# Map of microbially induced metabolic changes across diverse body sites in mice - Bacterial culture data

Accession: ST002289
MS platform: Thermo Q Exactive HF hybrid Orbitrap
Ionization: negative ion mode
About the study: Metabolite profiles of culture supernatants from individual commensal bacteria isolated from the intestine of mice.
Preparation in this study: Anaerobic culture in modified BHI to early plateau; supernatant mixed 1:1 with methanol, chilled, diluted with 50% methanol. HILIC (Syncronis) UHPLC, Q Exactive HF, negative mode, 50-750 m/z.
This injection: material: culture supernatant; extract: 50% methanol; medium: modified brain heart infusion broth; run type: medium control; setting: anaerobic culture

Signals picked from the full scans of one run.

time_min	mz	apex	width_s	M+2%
1.04	224.802	3.4e4	17	-
1.04	100.926	1.7e4	3	-
1.04	143.951	1.4e4	6	-
1.04	189.949	1.3e4	7	-
1.06	113.024	2.6e4	13	-
1.06	59.013	2.1e4	7	-
1.06	157.871	1.7e4	11	-
1.06	226.801	1.2e4	15	-
1.07	132.867	8.8e4	20	-
1.07	155.873	4.5e4	9	-
1.08	134.865	3.3e4	20	-
1.08	112.016	1.9e4	11	-
1.08	157.871	1.2e4	11	-
1.08	359.032	1.2e4	8	-
1.09	94.004	6.7e4	11	-
1.09	136.862	2.5e4	15	-
1.09	115.039	2.4e4	4	-
1.09	215.972	1.9e4	8	-
1.09	100.926	1.8e4	8	-
1.09	97.029	1.2e4	8	-
1.11	179.055	7.7e4	9	-
1.11	100.914	2.3e4	9	-
1.11	187.080	1.1e4	11	-
1.11	290.175	1.1e4	13	-
1.12	186.113	2.4e4	12	-
1.13	84.009	2.5e4	7	-
1.13	73.029	1.8e4	8	-
1.14	90.009	5.0e4	5	-
1.14	151.947	1.9e4	16	-
1.14	133.050	1.7e4	9	-
1.16	83.025	3.7e4	3	-
1.16	428.184	3.3e4	11	-
1.17	102.985	3.6e4	5	-
1.17	100.926	1.7e4	5	-
1.17	440.968	1.5e4	8	-
1.18	100.952	2.2e4	8	-
1.18	144.955	1.1e4	8	-
1.19	100.926	2.4e4	16	-
1.21	117.928	2.3e4	39	-
1.21	276.123	1.2e4	8	-
1.23	131.034	5.1e4	11	-
1.23	163.897	1.6e4	34	-
1.23	209.044	1.1e4	8	-
1.26	83.025	5.0e4	7	-
1.26	146.927	2.0e4	9	-
1.27	262.143	2.5e4	8	-
1.28	166.050	1.4e4	8	-
1.28	144.996	1.1e4	8	-
1.30	111.008	1.5e4	5	-
1.30	212.038	1.2e4	9	-
1.31	84.009	2.6e4	7	-
1.32	186.022	5.3e4	4	-
1.35	142.032	5.0e4	6	-
1.35	108.045	1.1e4	7	-
1.36	142.087	4.1e4	7	-
1.36	241.107	1.4e4	19	-
1.37	328.808	4.2e4	35	-
1.37	310.840	2.2e4	30	-
1.37	212.936	1.7e4	31	-
1.37	129.055	1.1e4	17	-
1.38	141.019	4.3e4	27	-
1.40	212.092	1.0e4	20	-
1.42	287.087	1.9e4	18	-
1.42	95.025	1.6e4	25	-
1.42	172.061	1.5e4	8	-
1.42	218.084	1.5e4	10	-
1.44	202.907	2.0e4	23	-
1.46	114.055	5.0e4	8	-
1.46	184.006	1.1e4	5	-
1.49	84.009	4.8e4	11	-
1.49	154.050	3.8e4	11	-
1.50	281.123	4.8e4	17	-
1.50	234.112	3.2e4	11	-
1.50	238.107	1.2e4	13	-
1.50	130.050	1.1e4	22	-
1.51	218.048	4.5e4	8	6
1.52	259.107	2.8e4	15	-
1.52	333.109	1.4e4	27	-
1.54	83.025	5.5e4	35	-
1.54	297.133	3.5e4	18	-
1.54	128.017	1.0e4	5	-
1.55	382.196	1.4e4	13	-
1.55	382.149	1.1e4	15	-
1.56	204.040	2.3e4	8	-
1.56	246.846	1.4e4	18	-
1.56	221.044	1.4e4	11	-
1.56	75.008	1.3e4	5	-
1.56	84.990	1.1e4	14	-
1.57	152.034	2.8e4	6	-
1.57	146.927	1.9e4	20	-
1.57	244.849	1.5e4	17	-
1.59	84.009	9.0e4	6	-
1.59	306.093	4.0e4	24	-
1.59	100.926	1.8e4	7	-
1.59	257.113	1.2e4	12	-
1.60	234.076	4.5e4	10	-
1.60	173.962	1.3e4	11	-
1.61	100.914	2.2e4	6	-
1.64	269.915	2.0e4	5	-
1.64	468.131	1.1e4	5	-
1.65	237.978	4.2e4	5	7
1.65	144.890	1.2e4	12	-
1.66	184.097	7.2e4	7	-
1.66	257.149	1.1e4	15	-
1.68	241.118	7.8e4	17	-
1.68	131.034	4.9e4	15	-
1.68	93.009	3.2e4	14	-
1.68	115.943	2.2e4	4	-
1.68	344.123	2.2e4	18	-
1.69	184.060	4.0e4	8	-
1.69	202.107	2.5e4	11	-
1.69	100.952	2.4e4	8	-
1.69	146.927	2.0e4	10	-
1.70	172.006	5.9e4	6	4
1.70	271.931	1.9e4	6	-
1.70	101.006	1.2e4	6	-
1.71	116.995	2.4e4	3	-
1.71	268.025	1.1e4	7	-
1.73	115.943	2.0e4	20	-
1.75	105.989	8.9e4	23	-
1.75	116.995	5.4e4	5	-
1.75	100.914	2.4e4	15	-
1.75	115.897	2.1e4	11	-
1.75	117.042	1.7e4	8	-
1.75	100.926	1.5e4	14	-
1.75	98.024	1.5e4	10	-
1.78	116.035	8.0e4	13	-
1.78	117.042	5.2e4	4	-
1.79	119.023	7.8e4	13	-
1.79	171.831	3.0e4	15	-
1.79	215.037	1.7e4	35	-
1.79	281.853	1.6e4	11	-
1.82	214.949	2.0e4	13	-
1.84	167.836	8.1e4	16	-
1.84	169.833	8.0e4	14	-
1.84	235.917	5.9e4	12	29
1.84	277.859	4.8e4	13	91
1.84	217.943	4.2e4	12	-
1.84	227.012	3.3e4	7	-
1.84	169.834	3.2e4	16	-
1.84	171.830	2.1e4	17	-
1.84	296.966	1.4e4	12	-
1.84	178.940	1.1e4	16	-
1.85	153.868	6.4e4	18	-
1.85	273.000	2.8e4	12	9
1.85	100.914	1.8e4	37	-
1.85	174.977	1.4e4	16	-
1.86	84.009	8.8e4	3	-
1.86	199.941	6.0e4	13	-
1.86	139.001	4.9e4	18	-
1.86	185.006	4.8e4	17	-
1.86	284.930	3.7e4	16	-
1.86	224.016	1.6e4	19	-
1.86	96.960	1.1e4	12	-
1.87	144.029	3.2e4	10	-
1.89	116.996	4.1e4	4	-
1.90	117.042	5.2e4	7	-
1.90	93.009	1.4e4	4	-
1.91	226.071	5.5e4	10	-
1.91	155.865	3.5e4	25	-
1.91	100.952	2.0e4	7	-
1.91	100.040	1.8e4	8	-
1.92	133.050	1.9e4	14	-
1.94	116.995	3.2e4	5	-
1.94	100.953	1.4e4	3	-
1.95	84.009	1.0e5	5	-
1.96	100.952	1.7e4	4	-
1.98	527.248	2.9e4	20	-
1.98	85.999	1.0e4	11	-
2.01	144.066	6.4e4	17	-
2.01	100.952	1.9e4	5	-
2.01	177.040	1.4e4	11	-
2.03	75.008	3.5e4	10	-
2.03	100.926	1.8e4	21	-
2.04	146.927	1.6e4	5	-
2.06	202.907	2.1e4	16	-
2.08	173.925	3.2e4	15	-
2.08	212.936	1.4e4	14	-
2.09	253.792	1.3e4	17	-
2.09	297.731	1.1e4	14	-
2.10	139.944	3.4e4	20	-
2.10	146.927	1.6e4	5	-
2.10	251.947	1.5e4	14	-
2.10	209.066	1.2e4	42	-
2.10	246.846	1.0e4	14	-
2.11	230.102	2.1e4	13	-
2.11	211.071	1.2e4	14	-
2.15	226.118	7.0e4	25	-
2.15	227.103	3.5e4	14	-
2.16	212.055	3.0e4	8	-
2.16	309.105	1.7e4	21	-
2.18	192.066	3.6e4	9	-
2.19	146.927	1.5e4	8	-
2.20	190.050	2.5e4	9	-
2.22	357.165	1.0e4	20	-
2.23	115.897	1.7e4	5	-
2.23	100.926	1.5e4	3	-
2.27	115.897	1.7e4	6	-
2.27	119.010	1.3e4	5	-
2.28	117.918	7.2e4	61	-
2.28	187.021	5.7e4	24	-
2.28	225.024	1.1e4	9	-
2.29	367.110	1.7e4	15	-
2.29	171.830	1.3e4	18	-
2.30	59.013	9.7e4	12	-
2.30	120.038	9.6e4	18	-
2.30	239.076	1.9e4	14	-
2.30	181.097	1.0e4	17	-
2.32	105.960	9.4e4	54	-
2.32	204.050	1.7e4	21	-
2.32	483.244	1.4e4	17	-
2.32	100.926	1.3e4	7	-
2.32	186.933	1.1e4	17	-
2.32	275.102	1.0e4	20	-
2.33	218.959	8.7e4	14	-
2.33	451.181	6.7e4	12	-
2.33	361.160	2.4e4	14	-
2.33	325.012	2.4e4	14	-
2.33	261.058	2.0e4	17	-
2.33	310.103	1.7e4	15	-
2.33	115.897	1.7e4	4	-
2.33	146.927	1.4e4	5	-
2.33	226.084	1.4e4	16	-
2.33	171.040	1.3e4	15	-
2.33	473.163	1.3e4	12	-
2.34	467.212	5.6e4	14	-
2.34	345.128	3.4e4	13	-
2.34	101.024	2.7e4	19	-
2.34	452.213	1.2e4	15	-
2.35	167.836	5.3e4	20	-
2.35	293.074	3.4e4	20	-
2.35	119.010	1.2e4	11	-
2.35	261.063	1.2e4	15	-
2.35	225.025	1.0e4	8	-
2.37	332.085	1.5e4	20	-
2.37	489.194	1.3e4	14	-
2.38	83.025	5.8e4	36	-
2.38	201.956	3.0e4	33	-
2.38	259.074	2.1e4	17	-
2.38	141.019	1.8e4	10	-
2.38	326.134	1.7e4	25	-
2.43	119.058	1.2e4	9	-
2.46	100.926	1.2e4	3	-
2.48	343.149	5.4e4	17	-
2.49	100.926	1.8e4	6	-
2.52	146.927	1.5e4	11	-
2.56	100.926	1.1e4	3	-
2.57	206.081	6.0e4	14	-
2.58	146.927	1.3e4	8	-
2.61	202.107	5.2e4	15	-
2.67	88.040	6.6e4	14	-
2.70	190.053	1.0e5	13	-
2.70	229.118	1.4e4	20	-
2.71	192.066	8.5e4	18	-
2.71	148.952	6.9e4	8	-
2.71	281.086	5.9e4	19	-
2.71	166.053	3.8e4	30	-
2.71	235.081	1.1e4	19	-
2.72	412.052	1.3e4	5	-
2.73	83.025	6.1e4	24	-
2.73	146.927	1.4e4	5	-
2.76	260.103	1.6e4	31	-
2.76	190.017	1.4e4	13	-
2.80	253.792	1.1e4	30	-
2.80	115.897	1.1e4	3	-
2.82	100.926	1.2e4	3	-
2.89	197.056	9.1e4	17	-
2.89	176.038	4.8e4	14	5
2.89	155.865	2.4e4	30	-
2.89	176.874	1.2e4	28	-
2.89	157.871	1.2e4	8	-
2.89	295.128	1.1e4	15	-
2.90	83.025	6.1e4	15	-
2.90	155.873	3.3e4	19	-
2.90	198.022	2.5e4	11	-
2.90	216.087	2.2e4	14	-
2.90	221.949	1.9e4	14	-
2.90	313.048	1.7e4	13	-
2.90	244.027	1.4e4	12	-
2.91	153.868	4.3e4	29	-
2.91	161.045	2.4e4	14	-
2.91	184.043	1.2e4	13	-
2.91	190.011	1.1e4	17	-
2.92	202.907	3.2e4	36	-
2.92	146.927	1.3e4	9	-
2.94	100.926	1.1e4	3	-
2.94	204.904	1.0e4	34	-
2.95	247.808	1.5e4	30	-
2.95	226.801	1.2e4	27	-
2.96	260.078	1.4e4	20	-
3.00	90.009	4.1e4	78	-
3.01	117.019	3.3e4	3	-
3.01	212.936	1.8e4	39	-
3.01	146.927	1.3e4	4	-
3.02	240.134	1.1e4	26	-
3.04	85.999	1.6e4	27	-
3.04	182.045	1.3e4	21	-
3.05	84.990	2.1e4	33	-
3.05	157.871	1.0e4	4	-
3.06	188.055	4.3e4	19	-
3.07	117.918	5.5e4	14	-
3.07	251.947	2.8e4	33	-
3.09	244.075	3.9e4	23	-
3.10	155.939	1.5e4	89	-
3.11	57.975	1.7e4	43	-
3.11	309.108	1.4e4	12	-
3.13	225.913	1.1e4	30	-
3.16	83.025	7.7e4	4	-
3.18	106.041	1.2e4	30	-
3.19	138.019	3.0e4	8	-
3.19	471.171	2.1e4	14	-
3.20	312.119	4.4e4	7	-
3.20	334.100	2.6e4	9	-
3.20	188.092	2.3e4	25	-
3.20	160.061	1.7e4	14	-
3.20	137.024	1.3e4	7	-
3.20	372.092	1.2e4	16	-
3.20	147.029	1.2e4	8	-
3.20	249.084	1.0e4	7	-
3.21	295.089	3.1e4	7	-
3.21	100.926	2.8e4	5	-
3.23	124.001	6.8e4	5	-
3.23	184.933	6.6e4	8	-
3.23	185.948	1.2e4	5	-
3.23	192.928	1.2e4	5	-
3.23	146.923	1.2e4	5	-
3.24	84.990	1.0e5	6	-
3.24	111.019	9.7e4	10	-
3.24	117.055	7.7e4	10	-
3.24	135.894	6.2e4	12	-
3.24	169.025	4.0e4	5	-
3.24	244.849	3.2e4	31	-
3.24	181.939	2.8e4	12	-
3.24	132.900	2.7e4	9	-
3.24	191.006	2.6e4	5	-
3.24	151.996	1.9e4	6	-
3.24	137.891	1.8e4	9	-
3.24	165.055	1.7e4	30	-
3.24	136.051	1.5e4	7	-
3.24	243.967	1.4e4	5	-
3.24	109.933	1.2e4	84	-
3.24	133.014	1.0e4	7	-
3.25	110.035	4.2e4	7	-
3.25	214.107	3.8e4	7	-
3.25	100.914	2.8e4	3	-
3.25	311.048	2.0e4	11	-
3.26	279.037	1.0e5	13	26
3.26	100.952	3.9e4	4	-
3.26	251.920	3.0e4	18	-
3.26	100.926	2.7e4	3	-
3.26	145.926	2.5e4	29	-
3.26	333.092	1.8e4	16	-
3.26	500.782	1.2e4	25	-
3.28	244.847	9.1e4	8	-
3.28	201.858	5.9e4	14	-
3.28	236.816	4.5e4	8	-
3.28	297.731	3.9e4	17	-
3.28	102.937	3.4e4	18	-
3.28	194.905	3.0e4	24	-
3.28	117.924	3.0e4	22	-
3.28	198.863	2.6e4	11	-
3.28	146.927	2.4e4	25	-
3.28	100.926	2.4e4	4	-
3.28	245.847	1.9e4	8	-
3.28	128.928	1.9e4	13	-
3.28	232.824	1.5e4	8	-
3.28	299.729	1.5e4	22	-
3.28	199.850	1.5e4	19	-
3.28	144.955	1.3e4	23	-
3.28	202.856	1.2e4	11	-
3.28	253.792	1.2e4	19	-
3.28	202.881	1.1e4	16	-
3.28	310.840	1.1e4	15	-
3.28	469.155	1.0e4	8	-
3.29	333.081	7.0e4	11	-
3.29	117.019	6.7e4	34	-
3.29	100.952	3.5e4	9	-
3.29	235.819	3.2e4	8	-
3.29	295.734	2.9e4	18	-
3.29	115.943	2.8e4	5	-
3.29	182.988	2.3e4	4	-
3.29	144.955	1.7e4	12	-
3.29	237.816	1.1e4	7	-
3.30	100.926	2.7e4	16	-
3.31	100.914	3.8e4	4	-
3.31	115.897	2.6e4	7	-
3.31	230.102	2.0e4	9	-
3.32	144.891	1.7e4	18	-
3.32	261.063	1.7e4	11	-
3.32	332.085	1.1e4	10	-
3.35	173.925	4.4e4	27	-
3.35	310.103	2.2e4	11	-
3.35	182.006	1.9e4	8	-
3.35	250.107	1.3e4	10	-
3.36	309.108	3.2e4	11	-
3.36	293.074	3.0e4	12	-
3.36	279.058	2.8e4	10	-
3.36	263.102	2.2e4	13	-
3.36	219.076	1.5e4	12	-
3.36	70.029	1.2e4	5	-
